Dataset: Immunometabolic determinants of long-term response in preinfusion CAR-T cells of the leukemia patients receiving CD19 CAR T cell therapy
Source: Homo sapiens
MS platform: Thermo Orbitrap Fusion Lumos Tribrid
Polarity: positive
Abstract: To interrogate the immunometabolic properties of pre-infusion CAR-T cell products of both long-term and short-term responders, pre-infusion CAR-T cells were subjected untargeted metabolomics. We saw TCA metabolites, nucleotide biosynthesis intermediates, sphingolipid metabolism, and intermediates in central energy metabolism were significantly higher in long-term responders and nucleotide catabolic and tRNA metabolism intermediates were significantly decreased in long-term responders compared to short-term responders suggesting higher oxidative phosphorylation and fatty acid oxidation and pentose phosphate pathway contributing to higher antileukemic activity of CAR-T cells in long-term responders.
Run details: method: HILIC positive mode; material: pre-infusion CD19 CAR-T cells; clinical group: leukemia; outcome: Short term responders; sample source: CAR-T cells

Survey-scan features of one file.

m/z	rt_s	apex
759.572	93	1.0e5
127.075	93	9.7e4
113.035	94	8.6e4
184.133	94	8.4e4
226.144	94	8.7e4
122.071	95	8.4e5
149.082	95	3.9e5
96.068	95	2.7e5
79.042	95	1.2e5
197.001	95	1.0e5
330.264	95	9.5e4
167.107	95	1.7e5
272.095	95	8.5e4
227.212	96	1.7e5
138.055	96	1.0e5
126.136	96	9.8e4
202.088	97	1.2e5
358.244	97	1.0e5
296.186	97	9.1e4
295.191	97	9.0e4
350.305	97	8.7e4
332.171	97	8.7e4
173.092	97	8.6e4
341.196	97	8.3e4
184.170	97	8.3e4
329.005	98	1.0e5
346.222	98	9.1e4
392.228	98	1.2e5
185.128	98	8.4e4
163.098	99	8.7e5
136.087	99	4.1e5
123.058	99	3.0e5
161.082	99	2.8e5
119.060	99	2.0e5
150.103	99	1.7e5
178.285	99	1.5e5
148.087	99	1.5e5
135.066	99	1.3e5
122.101	99	1.2e5
195.102	99	1.2e5
